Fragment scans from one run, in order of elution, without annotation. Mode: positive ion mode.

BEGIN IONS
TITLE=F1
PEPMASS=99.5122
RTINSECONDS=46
78.001 7
80.111 5
80.991 6
82.071 7
83.083 6
87.003 100
88.004 7
89.003 6
90.003 10
90.945 6
96.008 34
97.010 22
97.933 6
END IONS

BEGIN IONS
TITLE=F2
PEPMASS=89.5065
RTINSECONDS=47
77.997 19
79.018 20
82.998 20
87.004 100
88.006 25
END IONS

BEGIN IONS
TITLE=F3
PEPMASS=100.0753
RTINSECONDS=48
81.067 4
83.090 2
100.075 100
END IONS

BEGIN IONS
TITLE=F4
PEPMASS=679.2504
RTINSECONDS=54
138.055 4
163.058 5
204.159 5
231.135 3
268.940 4
272.075 4
279.131 4
283.100 4
320.136 5
322.812 4
331.079 5
335.929 5
337.103 66
337.176 5
338.106 24
339.062 4
339.108 5
349.749 3
352.006 4
364.963 5
365.135 100
365.201 4
366.137 26
366.187 10
368.145 4
370.112 5
373.097 5
373.696 4
454.129 4
501.164 5
503.138 4
521.099 4
529.212 5
572.029 4
626.043 4
676.199 4
END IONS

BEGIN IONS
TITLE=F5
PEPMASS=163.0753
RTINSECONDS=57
105.035 60
110.073 14
127.076 12
128.084 18
131.973 12
144.063 12
145.009 15
145.082 26
146.016 13
147.075 9
148.984 14
163.078 100
END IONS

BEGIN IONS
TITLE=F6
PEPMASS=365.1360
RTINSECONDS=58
85.031 10
100.078 7
115.086 6
118.093 7
137.057 6
155.081 7
157.082 7
167.039 7
167.086 6
181.074 10
184.108 6
185.088 8
186.125 8
205.097 9
205.128 7
213.129 6
231.176 7
233.078 21
239.114 7
252.133 8
256.160 7
263.081 6
267.263 6
271.105 7
287.155 7
287.212 6
294.047 7
305.202 6
310.167 9
328.296 9
346.145 6
347.137 6
349.141 10
349.188 6
363.158 6
365.135 100
END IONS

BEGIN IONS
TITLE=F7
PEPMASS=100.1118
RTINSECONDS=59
78.110 1
100.112 100
END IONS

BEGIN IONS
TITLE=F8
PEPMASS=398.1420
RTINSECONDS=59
95.018 18
99.045 16
118.029 36
120.041 17
127.087 18
128.093 20
147.055 48
149.075 26
159.062 19
173.089 16
175.918 21
183.097 26
189.044 16
197.040 24
207.031 21
214.070 18
223.109 18
226.082 16
226.181 19
239.087 22
256.236 16
260.159 18
268.081 100
269.079 20
269.129 17
278.062 23
283.277 20
305.073 18
320.082 18
337.691 17
363.146 18
379.192 19
379.227 16
380.136 27
382.126 38
398.144 27
END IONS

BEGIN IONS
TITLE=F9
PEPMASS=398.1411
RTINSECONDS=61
80.083 14
101.092 15
118.026 15
143.111 19
147.058 48
149.071 24
151.036 17
151.187 13
163.088 15
168.159 16
183.100 37
191.066 16
197.036 16
197.081 15
211.099 14
213.135 16
216.148 19
223.093 25
225.113 20
227.103 17
229.096 22
233.780 19
238.061 15
239.088 23
265.139 23
268.079 100
269.087 27
270.077 20
311.997 14
341.155 17
343.255 14
365.089 14
380.128 61
380.173 17
396.272 19
398.142 27
END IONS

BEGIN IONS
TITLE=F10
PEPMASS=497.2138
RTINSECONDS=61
101.114 5
115.033 5
125.098 6
126.051 6
155.034 4
165.872 5
170.056 4
176.139 4
185.081 16
186.083 6
234.288 6
239.117 6
278.161 6
279.132 6
282.024 5
284.155 5
297.160 5
300.976 6
311.116 4
317.134 9
320.338 5
333.412 5
335.353 6
337.104 100
337.151 7
338.109 27
338.172 6
339.022 5
341.181 4
349.147 5
355.104 6
365.140 9
366.127 8
366.191 5
452.148 5
455.154 4
END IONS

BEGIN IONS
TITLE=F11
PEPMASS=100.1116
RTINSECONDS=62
83.086 30
100.112 100
END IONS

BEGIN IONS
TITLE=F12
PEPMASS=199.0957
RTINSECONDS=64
83.046 28
95.045 24
97.062 22
97.081 21
99.042 36
107.049 25
109.102 33
110.069 24
121.104 26
125.096 37
126.959 17
131.973 21
135.079 21
137.057 19
137.105 26
140.047 24
141.086 17
153.092 25
154.085 23
154.127 20
155.071 23
159.971 21
161.920 34
163.075 30
170.077 24
176.969 27
177.975 35
180.088 29
180.137 28
181.083 17
181.126 20
181.166 25
182.085 19
183.105 47
187.100 28
199.095 100
END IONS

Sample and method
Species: Homo sapiens
Instrument: maXis
Preparation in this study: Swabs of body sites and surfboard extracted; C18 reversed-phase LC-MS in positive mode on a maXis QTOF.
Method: C18 reversed phase, positive mode, maXis
Material: skin swab: Mouth
Data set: Surferbiome Ireland
